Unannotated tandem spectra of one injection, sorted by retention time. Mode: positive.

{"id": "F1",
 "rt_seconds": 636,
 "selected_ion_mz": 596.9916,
 "mz": [104.993, 184.892, 185.891, 186.999, 188.002, 266.896, 269.004, 270.008, 271.007, 348.901, 351.009, 433.013],
 "RelativeIntensity": [25, 2, 1, 100, 4, 4, 77, 7, 1, 2, 3, 2]}

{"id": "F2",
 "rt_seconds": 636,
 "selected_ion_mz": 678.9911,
 "mz": [104.993, 186.999, 188.001, 266.898, 267.891, 269.004, 270.006, 271.005, 348.901, 351.005, 430.905, 433.010, 434.013, 515.013],
 "RelativeIntensity": [9, 50, 2, 2, 1, 100, 8, 2, 2, 6, 1, 12, 2, 1]}

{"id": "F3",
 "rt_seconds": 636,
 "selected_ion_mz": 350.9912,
 "mz": [104.994, 105.997, 147.085, 184.895, 186.999, 188.001, 188.999, 269.002, 270.007],
 "RelativeIntensity": [100, 3, 1, 3, 84, 3, 2, 16, 1]}

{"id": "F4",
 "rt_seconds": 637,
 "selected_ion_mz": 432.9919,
 "mz": [104.994, 105.996, 184.892, 185.896, 186.999, 188.000, 269.002, 270.008],
 "RelativeIntensity": [100, 5, 2, 1, 97, 5, 22, 1]}

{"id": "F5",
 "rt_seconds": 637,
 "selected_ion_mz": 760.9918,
 "mz": [104.994, 186.999, 188.001, 266.896, 269.003, 270.005, 271.007, 348.901, 351.007, 433.010, 434.016, 512.904, 515.014, 676.918],
 "RelativeIntensity": [6, 33, 2, 1, 100, 6, 2, 2, 6, 14, 3, 1, 5, 1]}

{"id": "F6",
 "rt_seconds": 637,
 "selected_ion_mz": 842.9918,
 "mz": [104.993, 186.998, 269.003, 270.007, 271.009, 348.899, 351.008, 352.014, 353.023, 430.910, 433.011, 434.015, 515.015, 516.019, 517.020, 679.028],
 "RelativeIntensity": [4, 21, 100, 8, 2, 2, 9, 1, 1, 2, 27, 4, 16, 3, 1, 1]}

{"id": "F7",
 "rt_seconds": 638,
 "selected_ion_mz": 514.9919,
 "mz": [104.993, 105.995, 184.890, 186.999, 188.002, 189.001, 266.895, 269.004, 270.006],
 "RelativeIntensity": [57, 1, 2, 100, 4, 1, 1, 39, 3]}

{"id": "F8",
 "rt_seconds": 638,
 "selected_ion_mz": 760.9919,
 "mz": [104.992, 186.999, 187.999, 269.003, 270.008, 348.907, 351.007, 352.010, 430.901, 433.009, 434.014, 515.010, 516.019, 594.913, 597.010],
 "RelativeIntensity": [8, 44, 3, 100, 6, 3, 9, 2, 1, 17, 2, 5, 1, 1, 1]}

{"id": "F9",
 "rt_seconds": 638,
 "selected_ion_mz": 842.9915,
 "mz": [104.992, 186.998, 188.000, 269.003, 270.006, 271.007, 348.899, 351.005, 352.008, 433.010, 433.063, 434.016, 435.005, 513.907, 515.012, 516.019, 517.010, 597.015],
 "RelativeIntensity": [4, 25, 2, 100, 7, 2, 4, 10, 1, 29, 2, 4, 2, 1, 15, 3, 1, 1]}

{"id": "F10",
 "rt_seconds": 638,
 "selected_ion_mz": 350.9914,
 "mz": [104.993, 105.994, 184.892, 185.886, 186.997, 188.003, 269.002, 270.006],
 "RelativeIntensity": [100, 2, 3, 1, 81, 5, 18, 2]}

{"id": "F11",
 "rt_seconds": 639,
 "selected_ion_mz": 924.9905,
 "mz": [104.994, 186.999, 269.003, 270.007, 351.007, 352.010, 430.897, 433.010, 434.009, 434.081, 435.020, 512.903, 515.013, 516.014, 517.002, 594.916, 597.013, 679.027],
 "RelativeIntensity": [2, 16, 100, 8, 14, 2, 3, 50, 8, 2, 3, 3, 33, 4, 3, 3, 6, 2]}

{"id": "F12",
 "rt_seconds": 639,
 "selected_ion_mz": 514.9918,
 "mz": [104.993, 105.995, 107.001, 186.998, 188.001, 269.002, 270.006],
 "RelativeIntensity": [46, 1, 1, 100, 6, 45, 3]}

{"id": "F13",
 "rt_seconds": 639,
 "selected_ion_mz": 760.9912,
 "mz": [104.993, 186.998, 188.001, 266.897, 269.002, 270.006, 271.004, 348.899, 351.006, 352.010, 430.902, 433.008, 434.014, 435.013, 512.902, 515.012, 516.006, 596.996],
 "RelativeIntensity": [9, 41, 2, 1, 100, 9, 2, 2, 7, 1, 2, 20, 3, 2, 2, 6, 1, 1]}

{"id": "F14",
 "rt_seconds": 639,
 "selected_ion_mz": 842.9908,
 "mz": [104.992, 105.996, 186.999, 188.000, 266.893, 269.003, 270.005, 271.009, 351.006, 352.003, 353.016, 430.905, 432.528, 433.008, 434.016, 515.012, 516.015, 597.017],
 "RelativeIntensity": [6, 1, 31, 1, 2, 100, 7, 2, 13, 2, 1, 1, 1, 34, 5, 14, 3, 2]}

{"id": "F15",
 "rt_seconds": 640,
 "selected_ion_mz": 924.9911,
 "mz": [104.992, 186.998, 188.002, 269.002, 269.058, 270.006, 351.005, 352.009, 430.897, 433.009, 434.021, 435.010, 514.872, 515.011, 516.020, 597.017, 679.026, 680.019],
 "RelativeIntensity": [5, 21, 2, 100, 2, 7, 10, 3, 2, 47, 5, 3, 2, 28, 5, 8, 2, 2]}

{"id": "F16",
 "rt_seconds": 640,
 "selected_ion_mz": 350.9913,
 "mz": [50.938, 103.094, 103.848, 104.911, 104.993, 105.996, 111.982, 112.940, 129.149, 134.889, 184.891, 185.986, 186.997, 187.999, 188.999, 190.051, 269.003, 270.006],
 "RelativeIntensity": [1, 1, 1, 1, 100, 2, 1, 1, 1, 1, 4, 1, 72, 4, 1, 1, 12, 2]}

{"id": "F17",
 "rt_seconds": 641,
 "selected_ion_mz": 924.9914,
 "mz": [104.994, 186.998, 269.002, 270.002, 270.053, 271.004, 348.902, 351.002, 352.007, 433.006, 434.011, 512.891, 515.010, 516.004, 517.014, 538.986, 597.014, 679.017],
 "RelativeIntensity": [5, 17, 100, 6, 3, 3, 3, 12, 3, 48, 5, 4, 24, 3, 3, 2, 10, 3]}

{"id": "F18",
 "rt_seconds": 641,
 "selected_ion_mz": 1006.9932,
 "mz": [186.997, 269.002, 270.006, 271.008, 272.089, 295.012, 351.002, 352.006, 430.903, 433.008, 434.010, 435.009, 515.013, 516.015, 594.904, 597.013, 679.026, 760.993],
 "RelativeIntensity": [15, 100, 8, 6, 4, 4, 15, 4, 4, 56, 20, 6, 59, 8, 4, 10, 5, 4]}

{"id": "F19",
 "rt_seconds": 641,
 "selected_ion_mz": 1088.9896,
 "mz": [186.998, 269.002, 270.003, 351.004, 433.007, 434.004, 435.014, 512.897, 515.009, 516.003, 517.009, 597.015, 598.000, 639.013, 679.018, 680.015, 680.963, 761.015],
 "RelativeIntensity": [20, 100, 12, 21, 83, 20, 11, 15, 75, 10, 10, 34, 12, 10, 27, 12, 11, 14]}

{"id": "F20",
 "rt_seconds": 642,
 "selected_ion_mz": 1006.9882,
 "mz": [186.997, 254.995, 269.000, 270.003, 344.982, 351.002, 362.965, 433.007, 434.007, 515.009, 516.009, 597.016, 610.986, 676.924, 679.008, 681.011, 760.992, 851.454],
 "RelativeIntensity": [31, 10, 100, 11, 8, 17, 10, 78, 29, 51, 12, 15, 9, 9, 9, 8, 8, 8]}

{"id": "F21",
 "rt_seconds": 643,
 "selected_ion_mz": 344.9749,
 "mz": [104.992, 136.022, 137.096, 180.981, 187.009, 187.831, 189.076, 198.990, 218.936, 225.012, 229.031, 260.959, 262.983, 263.989, 280.989, 282.978, 311.262, 311.778],
 "RelativeIntensity": [100, 11, 10, 34, 11, 12, 9, 13, 10, 11, 10, 11, 84, 16, 13, 11, 11, 13]}

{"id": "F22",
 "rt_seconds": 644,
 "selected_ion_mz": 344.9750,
 "mz": [104.992, 105.994, 116.986, 128.961, 198.899, 217.007, 219.896, 229.026, 240.966, 242.951, 260.944, 262.982, 263.905, 263.981, 278.974, 280.061, 282.967, 285.011],
 "RelativeIntensity": [100, 8, 8, 8, 7, 7, 8, 13, 10, 9, 8, 41, 8, 13, 8, 8, 8, 10]}

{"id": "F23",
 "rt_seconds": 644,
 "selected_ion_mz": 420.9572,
 "mz": [98.977, 104.995, 180.978, 198.991, 211.977, 250.052, 251.027, 256.964, 262.990, 263.036, 274.974, 275.992, 292.989, 302.891, 338.880, 338.967, 344.998, 356.978],
 "RelativeIntensity": [24, 36, 36, 25, 17, 15, 18, 100, 59, 19, 95, 22, 59, 15, 16, 28, 17, 32]}

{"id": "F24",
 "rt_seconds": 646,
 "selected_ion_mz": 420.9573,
 "mz": [98.975, 104.991, 116.984, 214.964, 234.966, 236.952, 256.966, 257.969, 262.979, 274.976, 292.990, 298.952, 313.941, 331.953, 338.967, 352.679, 356.983, 378.945],
 "RelativeIntensity": [20, 65, 14, 34, 16, 19, 100, 16, 24, 48, 60, 14, 14, 16, 61, 29, 18, 14]}

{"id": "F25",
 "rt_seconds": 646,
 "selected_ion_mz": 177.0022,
 "mz": [98.974, 116.972, 118.971, 119.061, 126.965, 131.060, 132.068, 133.069, 133.971, 134.959, 145.074, 146.087, 146.948, 146.985, 157.871, 158.091, 159.094, 175.123],
 "RelativeIntensity": [62, 10, 10, 21, 24, 68, 100, 19, 8, 14, 48, 10, 10, 9, 12, 9, 13, 64]}

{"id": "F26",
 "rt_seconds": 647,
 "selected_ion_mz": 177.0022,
 "mz": [98.975, 98.993, 116.974, 116.988, 119.059, 124.953, 130.956, 131.062, 132.069, 133.075, 134.077, 134.962, 144.902, 145.077, 146.088, 159.093, 170.970, 175.124],
 "RelativeIntensity": [28, 7, 9, 12, 17, 8, 8, 11, 100, 16, 13, 10, 7, 20, 12, 12, 7, 73]}

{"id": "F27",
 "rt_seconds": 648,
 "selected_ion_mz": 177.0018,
 "mz": [98.960, 98.975, 104.048, 112.981, 116.980, 118.064, 119.059, 126.967, 131.061, 132.069, 133.074, 144.955, 145.077, 146.081, 146.946, 147.088, 159.090, 175.124],
 "RelativeIntensity": [9, 13, 10, 6, 10, 9, 8, 9, 46, 100, 12, 6, 8, 9, 6, 7, 11, 86]}

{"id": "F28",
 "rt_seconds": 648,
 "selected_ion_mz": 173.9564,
 "mz": [72.982, 77.052, 92.902, 98.972, 106.910, 111.986, 114.955, 119.063, 126.967, 127.963, 131.060, 132.068, 132.958, 133.073, 145.079, 153.946, 155.993, 158.069],
 "RelativeIntensity": [5, 6, 6, 14, 7, 6, 5, 6, 6, 6, 29, 100, 6, 12, 9, 7, 5, 5]}

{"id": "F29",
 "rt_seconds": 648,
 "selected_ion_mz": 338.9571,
 "mz": [98.974, 99.978, 147.103, 159.826, 167.010, 172.942, 197.022, 207.049, 214.885, 232.968, 234.954, 240.945, 256.965, 257.008, 259.917, 274.974, 292.993, 293.994],
 "RelativeIntensity": [36, 14, 13, 12, 13, 35, 12, 14, 14, 12, 16, 13, 100, 16, 12, 71, 49, 13]}

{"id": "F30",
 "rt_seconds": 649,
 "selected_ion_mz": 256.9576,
 "mz": [98.975, 111.983, 114.947, 116.925, 131.952, 132.958, 133.956, 142.956, 149.961, 150.967, 154.937, 155.974, 156.890, 158.936, 158.997, 173.962, 191.972, 202.867],
 "RelativeIntensity": [80, 16, 32, 19, 23, 100, 16, 32, 20, 37, 13, 45, 17, 16, 14, 39, 47, 13]}

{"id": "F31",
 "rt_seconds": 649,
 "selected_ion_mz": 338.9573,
 "mz": [98.976, 155.983, 157.015, 157.956, 172.940, 180.978, 185.982, 231.979, 232.892, 235.906, 256.965, 258.897, 264.913, 271.949, 272.955, 274.978, 292.985, 333.179],
 "RelativeIntensity": [40, 12, 12, 12, 14, 12, 12, 14, 13, 13, 100, 18, 13, 13, 13, 75, 33, 13]}

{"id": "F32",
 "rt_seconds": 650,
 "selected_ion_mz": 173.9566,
 "mz": [48.920, 90.904, 114.949, 119.059, 126.969, 128.932, 131.017, 131.061, 132.068, 132.958, 133.070, 142.954, 144.973, 145.076, 150.966, 151.980, 153.951, 160.101],
 "RelativeIntensity": [6, 8, 10, 13, 7, 6, 5, 26, 100, 22, 18, 9, 5, 11, 7, 6, 5, 5]}

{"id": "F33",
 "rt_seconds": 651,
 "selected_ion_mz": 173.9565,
 "mz": [92.907, 98.971, 103.059, 104.046, 104.863, 117.953, 123.044, 131.060, 132.068, 132.961, 133.071, 134.075, 142.953, 144.955, 145.076, 150.966, 158.080, 159.093],
 "RelativeIntensity": [5, 5, 4, 5, 5, 5, 5, 10, 100, 15, 14, 4, 13, 5, 16, 4, 6, 7]}

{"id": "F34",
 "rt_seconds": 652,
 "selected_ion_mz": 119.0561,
 "mz": [92.047, 98.105, 99.969, 100.956, 107.072, 112.072],
 "RelativeIntensity": [100, 38, 39, 39, 42, 44]}

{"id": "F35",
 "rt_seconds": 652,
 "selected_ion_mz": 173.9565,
 "mz": [92.902, 94.979, 98.975, 111.984, 113.965, 118.053, 119.063, 131.061, 132.069, 132.961, 133.069, 134.962, 142.952, 145.078, 146.083, 150.966, 159.073, 159.093],
 "RelativeIntensity": [7, 5, 12, 7, 8, 5, 13, 47, 100, 18, 17, 7, 17, 24, 9, 10, 6, 6]}

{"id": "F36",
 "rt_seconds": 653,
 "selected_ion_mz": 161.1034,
 "mz": [93.043, 98.997, 99.981, 103.008, 106.064, 106.109, 112.969, 118.059, 127.094, 131.060, 132.069, 133.067, 140.950, 145.080, 146.080, 146.106, 155.879, 161.106],
 "RelativeIntensity": [12, 11, 13, 16, 13, 11, 11, 10, 11, 26, 97, 12, 15, 27, 21, 11, 11, 100]}

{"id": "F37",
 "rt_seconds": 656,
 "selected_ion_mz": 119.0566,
 "mz": [85.062, 92.045, 92.058, 98.924, 101.984, 112.984, 119.060],
 "RelativeIntensity": [6, 10, 12, 10, 9, 11, 100]}

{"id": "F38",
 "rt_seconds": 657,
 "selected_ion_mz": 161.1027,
 "mz": [50.952, 92.048, 98.974, 102.980, 102.997, 104.045, 112.952, 112.985, 119.058, 119.984, 122.971, 130.050, 131.062, 132.068, 132.953, 133.067, 145.077, 147.098],
 "RelativeIntensity": [17, 14, 39, 12, 23, 15, 14, 13, 26, 12, 12, 15, 61, 100, 15, 21, 25, 14]}

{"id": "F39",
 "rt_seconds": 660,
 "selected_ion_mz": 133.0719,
 "mz": [62.914, 85.076, 89.023, 92.048, 93.053, 103.059, 104.046, 113.960, 118.052, 118.116, 131.058],
 "RelativeIntensity": [40, 43, 35, 100, 35, 28, 40, 34, 62, 42, 56]}

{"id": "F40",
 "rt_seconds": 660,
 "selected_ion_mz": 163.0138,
 "mz": [78.048, 102.995, 104.990, 105.952, 106.003, 112.965, 119.064, 121.008, 123.003, 128.963, 130.965, 131.060, 132.069, 133.071, 145.016, 146.083, 147.088, 161.109],
 "RelativeIntensity": [15, 34, 18, 16, 16, 15, 21, 16, 24, 15, 16, 26, 100, 16, 30, 27, 15, 55]}

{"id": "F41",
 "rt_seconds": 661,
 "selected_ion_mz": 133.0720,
 "mz": [63.918, 71.956, 73.989, 91.045, 92.049, 93.053, 93.068, 105.065, 106.066, 108.037, 113.964, 114.961, 117.052, 118.052, 119.053, 130.874, 131.060],
 "RelativeIntensity": [22, 22, 19, 22, 100, 48, 13, 19, 18, 21, 31, 21, 18, 54, 29, 19, 22]}

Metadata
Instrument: impact
This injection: method: injection 10 uL; extract: aerosol headspace collection; material: sea spray aerosol
Data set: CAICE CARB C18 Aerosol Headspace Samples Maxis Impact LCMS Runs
